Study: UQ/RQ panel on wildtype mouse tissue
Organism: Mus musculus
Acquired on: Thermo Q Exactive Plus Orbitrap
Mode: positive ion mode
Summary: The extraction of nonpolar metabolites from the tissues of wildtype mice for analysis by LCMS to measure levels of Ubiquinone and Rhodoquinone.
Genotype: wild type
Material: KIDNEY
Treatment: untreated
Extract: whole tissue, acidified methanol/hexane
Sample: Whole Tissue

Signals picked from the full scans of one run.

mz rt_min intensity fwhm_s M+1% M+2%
933.543 1.97 1.9e4 10 - -
805.563 1.97 2.2e4 7 - -
854.556 1.97 2.0e4 2 - -
884.534 1.98 2.5e4 3 - -
758.224 1.98 2.2e4 9 - -
822.481 1.98 1.8e4 7 - -
900.555 1.99 2.0e4 5 - -
880.603 2.00 2.0e4 3 - -
858.513 2.00 3.5e4 40 - -
840.547 2.00 3.4e4 17 - -
890.594 2.00 2.9e4 34 - -
769.446 2.01 2.5e4 1 - -
884.521 2.01 2.0e4 1 - -
861.613 2.01 1.9e4 2 - -
876.530 2.01 1.9e4 2 - -
763.602 2.01 2.0e4 3 - -
876.550 2.02 2.2e4 1 48 -
840.542 2.02 2.3e4 1 - -
747.578 2.03 3.7e4 9 - -
859.531 2.03 2.8e4 24 - -
769.446 2.04 2.7e4 2 - -
797.578 2.04 1.8e4 4 - -
799.543 2.04 4.2e4 85 33 -
731.609 2.05 3.4e4 86 - -
856.575 2.05 2.8e4 2 - -
883.534 2.05 1.8e4 8 - -
758.230 2.05 2.5e4 7 - -
860.636 2.06 2.9e4 4 - -
722.509 2.07 2.2e4 23 - -
876.544 2.07 2.1e4 3 58 -
934.539 2.07 1.9e4 15 - -
880.614 2.08 1.8e4 3 - -
816.705 2.08 1.9e4 9 - -
840.550 2.08 3.4e4 9 - -
635.541 2.10 2.5e4 48 - -
884.529 2.10 2.4e4 19 - -
765.541 2.10 2.0e4 5 - -
815.557 2.10 5.1e4 24 - -
769.447 2.10 2.7e4 2 - -
880.609 2.10 2.1e4 1 - -
797.583 2.11 2.2e4 20 - -
822.482 2.11 2.2e4 2 - -
854.567 2.11 1.8e4 10 - -
907.619 2.12 3.6e4 30 - -
900.573 2.12 2.2e4 1 - -
853.517 2.12 2.1e4 11 - -
828.550 2.12 3.5e4 17 - -
764.524 2.13 3.7e4 15 - -
769.447 2.13 2.8e4 3 - -
805.559 2.13 2.3e4 8 - -
630.552 2.14 6.4e4 204 - -
901.586 2.14 2.1e4 2 - -
788.648 2.14 4.0e4 2 - -
856.583 2.15 2.8e4 3 - -
829.547 2.15 1.9e4 28 - -
861.630 2.16 3.8e4 3 - -
900.594 2.16 3.2e4 2 61 -
860.627 2.17 6.7e4 5 - -
788.656 2.17 4.9e4 14 - -
858.506 2.17 3.1e4 1 - -
815.696 2.17 6.2e4 2 - -
902.576 2.18 2.2e4 8 50 -
876.543 2.18 2.5e4 6 - -
900.581 2.18 2.8e4 5 - -
876.535 2.19 2.2e4 3 - -
757.552 2.19 2.5e4 24 - -
758.227 2.19 2.5e4 9 - -
840.556 2.19 3.5e4 7 - -
769.447 2.20 2.3e4 7 - -
720.569 2.20 3.2e4 2 - -
868.472 2.20 2.2e4 3 - -
805.561 2.21 2.1e4 11 - -
880.610 2.21 1.9e4 1 - -
815.704 2.21 6.8e4 26 - -
889.578 2.21 6.3e4 206 - -
763.588 2.23 1.9e4 2 - -
765.543 2.23 1.8e4 4 - -
878.619 2.23 2.5e4 1 - -
856.560 2.23 2.3e4 2 - -
816.705 2.23 2.2e4 31 - -
815.550 2.24 4.5e4 1 - -
841.557 2.24 1.9e4 1 - -
907.619 2.25 3.7e4 106 - -
700.534 2.26 1.8e4 7 - -
802.566 2.27 2.1e4 19 - -
765.544 2.28 2.0e4 4 - -
764.527 2.29 3.0e4 1 - -
880.608 2.29 1.8e4 8 - -
801.686 2.30 2.1e4 44 - -
738.534 2.30 2.1e4 1 - -
878.628 2.30 2.4e4 4 - -
856.578 2.30 2.4e4 1 - -
933.544 2.30 2.1e4 42 - -
758.236 2.30 1.9e4 2 - -
604.536 2.31 5.1e4 146 - -
720.557 2.31 3.0e4 2 - -
902.571 2.31 1.8e4 23 - -
885.543 2.31 1.8e4 5 - -
764.528 2.32 3.6e4 3 49 -
856.565 2.32 2.1e4 1 - -
